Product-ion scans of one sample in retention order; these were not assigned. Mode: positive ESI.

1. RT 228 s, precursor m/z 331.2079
mass/charge    height
-----------------------------
105.0308       3
149.0580       6
181.0501       4
199.0631       3
329.1913       15
331.2079       100

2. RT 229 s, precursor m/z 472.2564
mass/charge    height
-----------------------------
89.0604        2
133.0857       1
160.9923       1
177.1143       1
233.0752       2
263.1232       2
469.2516       4
469.7418       2
470.2479       2
472.2559       100

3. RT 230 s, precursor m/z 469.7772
mass/charge    height
-----------------------------
140.0700       32
261.1078       75
263.0803       39
328.1667       28
467.2575       100

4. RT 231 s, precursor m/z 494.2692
mass/charge    height
-----------------------------
89.0597        1
177.1078       1
199.1463       1
233.0739       1
257.1891       1
285.1855       1
303.1927       1
491.2601       4
491.7628       2
494.2690       100

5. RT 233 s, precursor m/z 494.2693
mass/charge    height
-----------------------------
89.0575        11
102.0667       7
133.0865       17
161.0519       8
333.0629       6
353.1229       10
355.0429       36
356.0511       8
492.2683       8
494.2677       100

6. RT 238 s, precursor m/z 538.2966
mass/charge    height
-----------------------------
89.0584        1
133.0828       2
177.1072       1
262.1234       1
311.1842       1
481.2715       1
535.2958       1
535.8362       1
536.2851       1
538.2960       100

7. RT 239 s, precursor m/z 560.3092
mass/charge    height
-----------------------------
89.0596        1
133.0856       1
177.1104       1
233.0738       1
337.1048       1
387.2124       1
557.3015       1
557.8004       1
560.3093       100

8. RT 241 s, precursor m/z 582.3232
mass/charge    height
-----------------------------
89.0592        1
133.0844       1
144.0766       1
166.0913       1
177.1108       1
221.1365       1
579.3160       2
579.8174       1
582.3219       100

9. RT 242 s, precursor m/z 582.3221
mass/charge    height
-----------------------------
89.0583        2
133.0861       2
144.0785       2
177.1104       2
217.0792       1
579.3242       3
579.8084       1
580.2960       2
580.3452       2
582.3219       100

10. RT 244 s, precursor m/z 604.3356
mass/charge    height
-----------------------------
89.0600        1
133.0847       1
144.0792       1
177.1129       1
188.1030       1
391.1743       1
457.1777       1
601.3282       2
602.3318       1
604.3351       100

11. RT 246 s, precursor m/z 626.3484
mass/charge    height
-----------------------------
478.9905       3
540.0029       2
541.0071       6
542.0092       2
559.0261       2
622.0267       2
623.0327       58
623.3344       2
624.0349       15
626.3489       100

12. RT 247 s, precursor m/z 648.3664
mass/charge    height
-----------------------------
133.0849       2
144.0763       1
177.1111       1
221.1396       1
233.0804       1
337.1018       2
645.3598       1
645.8557       1
646.3601       1
648.3668       100

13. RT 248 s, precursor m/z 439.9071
mass/charge    height
-----------------------------
177.1090       22
196.0851       16
233.0751       66
437.2513       100
437.9058       60
438.2420       33
439.9099       62

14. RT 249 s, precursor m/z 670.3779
mass/charge    height
-----------------------------
133.0842       2
144.0768       1
166.0885       1
177.1110       1
178.1189       1
221.1359       1
667.3703       2
667.8752       1
668.8763       1
670.3784       100

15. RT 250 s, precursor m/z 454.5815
mass/charge    height
-----------------------------
107.0476       35
145.0168       42
166.0899       38
233.0774       50
239.1221       43
249.1105       38
277.0991       54
435.2736       41
452.2638       100
452.9092       74

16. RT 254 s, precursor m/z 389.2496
mass/charge    height
-----------------------------
155.1054       4
160.1089       2
211.0646       3
217.0797       45
218.0839       3
235.0883       7
247.0847       2
343.1830       3
387.2331       4
389.2501       100

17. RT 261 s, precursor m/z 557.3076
mass/charge    height
-----------------------------
124.0779       4
133.0850       6
144.0755       4
177.1095       6
335.1762       4
337.1017       4
555.2957       13
555.6366       9
557.3080       100

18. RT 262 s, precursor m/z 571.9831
mass/charge    height
-----------------------------
89.0582        5
114.0650       5
133.0847       6
144.0745       7
177.1108       12
365.1353       10
569.2982       7
569.9752       14
570.3074       10
571.9849       100

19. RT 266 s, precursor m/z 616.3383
mass/charge    height
-----------------------------
133.0840       16
177.1126       16
331.9523       19
393.9687       34
455.9828       23
475.9893       20
477.9842       40
540.0057       100
558.0159       47
616.3387       91

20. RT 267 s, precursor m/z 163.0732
mass/charge    height
-----------------------------
77.0367        30
95.0478        9
105.0316       100
106.0355       15
163.0718       2

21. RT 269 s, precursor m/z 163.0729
mass/charge    height
-----------------------------
77.0368        28
95.0489        7
105.0317       100
106.0348       14
163.0736       3

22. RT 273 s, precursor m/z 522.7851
mass/charge    height
-----------------------------
105.0321       29
133.0838       15
163.0736       10
225.0473       100
243.0568       93
244.0605       10
261.1070       13
283.0858       17
285.1076       14
295.0831       10

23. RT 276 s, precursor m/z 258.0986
mass/charge    height
-----------------------------
105.0117       9
105.0316       66
105.0676       14
123.0769       36
151.0724       13
160.9886       100
163.0736       32
178.9993       84
187.0618       10
197.0076       18

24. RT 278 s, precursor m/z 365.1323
mass/charge    height
-----------------------------
160.9883       100
178.9984       75
196.1407       14
197.0096       33
215.0200       14
277.0693       20
295.0829       13
296.0862       11
313.0973       9
323.0809       24

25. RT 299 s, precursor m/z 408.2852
mass/charge    height
-----------------------------
93.0695        4
114.0649       100
115.0671       7
133.1020       3
149.0933       3
179.1429       10
277.2183       11
295.2257       56
296.2297       11
408.2813       3

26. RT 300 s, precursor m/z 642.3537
mass/charge    height
-----------------------------
114.0665       5
453.2158       5
639.3173       5
642.3546       100

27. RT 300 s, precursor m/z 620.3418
mass/charge    height
-----------------------------
331.9532       10
393.9709       21
413.9767       14
415.9723       12
455.9890       19
475.9924       21
477.9891       37
540.0052       100
541.0083       12
558.0148       34

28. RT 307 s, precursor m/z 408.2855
mass/charge    height
-----------------------------
83.0858        2
114.0652       100
115.0663       3
133.0986       2
179.1425       4
180.1441       3
251.2366       2
277.2139       6
295.2260       22
296.2274       4

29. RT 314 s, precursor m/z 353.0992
mass/charge    height
-----------------------------
149.0551       5
277.2220       4
351.2140       27
353.0995       100

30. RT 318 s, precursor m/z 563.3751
mass/charge    height
-----------------------------
125.0949       1
171.1014       1
227.1286       1
233.0749       1
421.2530       1
505.3136       1
543.3284       1
560.3464       1
561.3381       3
563.3758       100

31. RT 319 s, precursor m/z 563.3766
mass/charge    height
-----------------------------
245.1347       1
279.1549       1
323.1824       1
447.2740       1
561.3366       5
563.3752       100

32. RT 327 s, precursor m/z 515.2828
mass/charge    height
-----------------------------
269.1353       100
270.1388       11
513.2991       2

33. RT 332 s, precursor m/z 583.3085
mass/charge    height
-----------------------------
211.0923       7
337.1060       5
373.2200       6
395.2021       21
409.2227       8
423.1911       9
437.2126       8
581.3190       6
581.3679       9
583.3088       100

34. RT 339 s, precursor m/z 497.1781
mass/charge    height
-----------------------------
107.0853       1
149.0581       1
157.0791       2
233.0782       17
234.0826       2
261.1090       2
305.0967       3
381.0957       12
382.0998       1
497.1781       100

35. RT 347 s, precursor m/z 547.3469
mass/charge    height
-----------------------------
233.0774       3
337.1005       3
429.2591       3
545.2609       4
545.3588       14
547.3503       100

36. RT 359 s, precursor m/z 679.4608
mass/charge    height
-----------------------------
109.0994       1
337.1029       6
337.2713       1
363.1224       3
365.1324       7
366.1416       2
381.1266       2
677.3745       2
677.4466       7
679.4600       100

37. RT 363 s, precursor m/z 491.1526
mass/charge    height
-----------------------------
105.0322       54
149.0585       83
160.9898       16
179.0006       11
249.0424       11
334.0949       100
335.0977       12
371.0796       23
475.1061       57
476.1096       16

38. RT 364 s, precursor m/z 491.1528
mass/charge    height
-----------------------------
104.1057       12
105.0321       61
149.0582       98
160.9895       22
179.0014       13
184.0716       46
334.0950       100
371.0800       26
475.1060       60
476.1090       15

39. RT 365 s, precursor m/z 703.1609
mass/charge    height
-----------------------------
149.0589       16
245.1364       13
337.0995       23
387.2169       25
389.0458       98
390.0497       18
391.0394       32
407.0577       100
408.0651       19
409.0533       44

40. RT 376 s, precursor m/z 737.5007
mass/charge    height
-----------------------------
239.0811       1
399.1122       1
494.2316       1
674.2937       2
675.2993       1
734.3227       4
735.3270       1
735.4478       1
737.4997       100

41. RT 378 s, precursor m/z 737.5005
mass/charge    height
-----------------------------
227.1239       1
554.2609       1
614.2834       1
674.2967       2
734.3241       7
734.4587       2
735.3272       2
735.3876       2
735.4401       2
737.4998       100

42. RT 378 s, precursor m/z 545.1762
mass/charge    height
-----------------------------
104.1051       40
146.9795       24
184.0706       76
337.1035       19
337.2675       13
483.2458       84
484.2492       26
542.3239       13
543.3291       18
545.1762       100

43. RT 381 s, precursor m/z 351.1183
mass/charge    height
-----------------------------
293.1834       4
351.1176       100

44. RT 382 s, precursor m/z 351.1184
mass/charge    height
-----------------------------
188.9329       2
189.0536       2
293.1790       4
349.2006       4
349.2275       2
351.1181       100

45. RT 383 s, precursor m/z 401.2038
mass/charge    height
-----------------------------
149.0556       3
271.0668       8
289.0777       8
293.1788       3
345.1411       36
346.1476       6
401.2037       100

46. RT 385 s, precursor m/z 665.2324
mass/charge    height
-----------------------------
133.0848       7
335.1201       6
337.1013       86
338.1059       16
351.1182       100
352.1211       21
650.6210       6
661.8824       11
662.1331       7
663.4269       17

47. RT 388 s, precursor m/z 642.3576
mass/charge    height
-----------------------------
101.0575       17
140.0697       15
188.0901       54
339.2876       100
340.2893       29
345.1783       20
558.3127       34
639.3687       30
639.7036       13
640.0396       17

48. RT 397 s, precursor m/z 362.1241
mass/charge    height
-----------------------------
77.0375        4
105.0315       100
106.0343       8
160.9886       30
163.0730       38
164.0758       4
178.9990       15
180.0046       2
197.0102       9
215.0201       4

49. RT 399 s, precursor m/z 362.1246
mass/charge    height
-----------------------------
105.0310       100
160.9876       24
163.0718       48
164.0765       13
178.9996       15
197.0059       15
305.1291       10

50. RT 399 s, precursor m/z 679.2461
mass/charge    height
-----------------------------
261.1042       3
306.1336       2
337.1015       100
338.1041       18
365.1335       56
366.1364       18
485.2581       3
676.3994       4
676.9008       3
677.3970       4

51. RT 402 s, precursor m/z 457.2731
mass/charge    height
-----------------------------
105.0330       2
331.1472       2
397.2847       4
454.1868       31
455.1954       9
457.2723       100

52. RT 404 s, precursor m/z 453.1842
mass/charge    height
-----------------------------
136.9191       55
154.9319       15
331.1522       8
333.1373       29
334.1431       12
351.1455       21
369.1524       17
371.1647       13
383.1547       8
453.1857       100

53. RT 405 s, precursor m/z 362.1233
mass/charge    height
-----------------------------
77.0365        3
105.0313       100
106.0345       9
160.9884       29
163.0724       53
164.0764       6
178.9982       19
197.0095       12
215.0209       3
243.0950       6

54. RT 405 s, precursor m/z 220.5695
mass/charge    height
-----------------------------
77.0357        16
105.0316       100
106.0351       7
108.9724       5
147.9833       15
160.9878       73
165.9908       5
178.9986       51
197.0091       23
215.0188       9

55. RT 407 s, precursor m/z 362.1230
mass/charge    height
-----------------------------
77.0372        2
105.0312       100
106.0345       8
160.9885       28
163.0722       48
164.0759       5
178.9987       20
197.0093       12
215.0202       4
243.0955       10

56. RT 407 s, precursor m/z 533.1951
mass/charge    height
-----------------------------
105.0313       89
160.9886       15
163.0726       100
164.0758       11
301.1049       24
362.1226       49
381.0967       42
399.1073       29
503.1320       88
504.1361       26

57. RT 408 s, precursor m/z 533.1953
mass/charge    height
-----------------------------
105.0312       86
160.9883       17
163.0724       100
178.9986       11
301.1045       19
362.1226       39
381.0968       39
399.1062       29
503.1319       79
504.1359       25

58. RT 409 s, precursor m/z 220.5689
mass/charge    height
-----------------------------
77.0359        12
105.0314       100
106.0355       6
147.9799       7
160.9889       80
161.9938       5
165.9909       14
178.9987       51
197.0093       26
215.0185       9

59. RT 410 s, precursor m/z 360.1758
mass/charge    height
-----------------------------
77.0370        3
105.0313       100
106.0343       6
160.9882       28
163.0723       62
164.0760       6
178.9987       23
197.0083       13
215.0194       5
283.0244       4

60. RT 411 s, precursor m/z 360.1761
mass/charge    height
-----------------------------
105.0311       100
106.0344       8
160.9885       29
163.0727       54
164.0761       5
178.9989       17
197.0096       12
215.0199       4
283.0231       2
301.0338       2

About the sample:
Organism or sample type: Homo sapiens
Mass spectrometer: maXis
Study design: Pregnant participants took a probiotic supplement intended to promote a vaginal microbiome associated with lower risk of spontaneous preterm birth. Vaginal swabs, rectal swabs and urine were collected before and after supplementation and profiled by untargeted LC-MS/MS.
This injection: material: vaginal swab; treatment: after probiotic supplement; method: C18 RP-UHPLC, positive, Bruker maXis Impact; clinical group: pregnant
Dataset: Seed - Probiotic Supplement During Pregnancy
